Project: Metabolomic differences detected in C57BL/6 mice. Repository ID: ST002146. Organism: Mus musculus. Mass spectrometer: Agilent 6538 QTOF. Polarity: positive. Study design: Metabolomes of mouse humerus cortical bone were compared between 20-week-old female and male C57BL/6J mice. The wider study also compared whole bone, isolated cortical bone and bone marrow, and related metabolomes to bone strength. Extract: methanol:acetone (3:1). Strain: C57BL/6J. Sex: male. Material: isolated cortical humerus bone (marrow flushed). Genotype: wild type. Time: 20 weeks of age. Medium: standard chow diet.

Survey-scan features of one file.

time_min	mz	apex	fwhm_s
4.11	898.947	2.7e3	5
4.11	805.885	2.6e3	5
4.11	579.888	2.6e3	11
4.11	567.004	2.6e3	5
4.11	980.885	2.5e3	5
4.11	688.896	2.4e3	10
4.11	996.861	2.4e3	7
4.11	665.843	2.3e3	5
4.11	670.923	2.3e3	5
4.11	815.927	2.1e3	7
4.11	1010.837	2.1e3	5
4.11	891.847	2.1e3	7
4.11	907.825	2.1e3	7
4.11	464.840	2.0e3	10
4.11	803.408	1.9e3	8
4.11	882.977	1.9e3	5
4.11	889.851	1.9e3	7
4.11	863.412	1.9e3	7
4.11	922.928	1.9e3	5
4.11	653.819	1.8e3	11
4.11	581.883	1.8e3	8
4.11	178.154	1.6e3	14
4.11	128.014	1.6e3	7
4.11	731.836	1.6e3	19
4.11	965.782	1.6e3	11
4.11	895.818	1.5e3	7
4.11	753.950	1.4e3	5
4.13	170.982	6.7e3	10
4.13	553.881	4.9e3	10
4.13	741.322	4.3e3	10
4.13	1257.717	4.0e3	14
4.13	644.912	3.7e3	7
4.13	605.892	3.2e3	23
4.13	673.881	3.2e3	22
4.13	647.361	3.0e3	15
4.13	531.962	2.9e3	22
4.13	413.197	2.8e3	10
4.13	413.063	2.8e3	20
4.13	621.867	2.2e3	18
4.13	743.871	2.1e3	8
4.13	494.233	2.1e3	8
4.13	366.896	1.9e3	7
4.13	511.209	1.7e3	8
4.13	954.759	1.7e3	14
4.13	1007.766	1.4e3	5
4.13	741.861	1.3e3	5
4.13	921.798	1.3e3	10
4.13	623.864	1.3e3	7
4.16	384.967	7.6e3	12
4.16	408.882	3.1e3	26
4.16	510.910	2.5e3	8
4.16	680.914	2.3e3	10
4.16	402.934	2.0e3	26
4.16	391.016	1.8e3	16
4.16	1241.736	1.7e3	8
4.16	434.888	1.7e3	11
4.16	689.855	1.7e3	25
4.16	675.869	1.5e3	7
4.18	641.851	3.4e3	14
4.18	639.369	2.6e3	12
4.18	663.861	2.3e3	12
4.18	217.097	2.2e3	14
4.18	516.854	1.8e3	16
4.18	884.786	1.5e3	22
4.18	968.747	1.5e3	18
4.20	313.898	3.2e3	29
4.20	1258.721	3.0e3	12
4.20	379.886	2.9e3	27
4.22	697.356	9.0e3	11
4.22	295.924	4.5e3	19
4.22	329.870	2.6e3	33
4.22	610.850	2.2e3	12
4.22	297.926	2.1e3	8
4.25	106.112	8.3e3	11
4.25	638.367	6.1e3	11
4.25	630.378	3.5e3	8
4.25	716.441	3.0e3	10
4.25	284.044	1.9e3	12
4.27	160.132	8.1e3	19
4.27	390.906	6.6e3	14
4.27	646.352	4.6e3	10
4.27	615.294	4.2e3	8
4.27	207.982	2.6e3	30
4.27	473.881	2.2e3	8
4.27	600.818	1.9e3	8
4.27	163.125	1.9e3	25
4.27	647.874	1.7e3	14
4.27	805.776	1.6e3	18
4.27	795.748	1.6e3	8
4.27	521.808	1.4e3	7
4.27	476.869	1.2e3	10
4.29	288.174	5.9e3	12
4.29	295.930	4.2e3	16
4.29	266.193	3.4e3	18
4.29	515.858	2.8e3	25
4.29	526.880	2.7e3	23
4.29	724.431	2.6e3	10
4.29	149.110	2.1e3	25
4.29	911.782	1.6e3	15
4.29	431.905	1.6e3	19
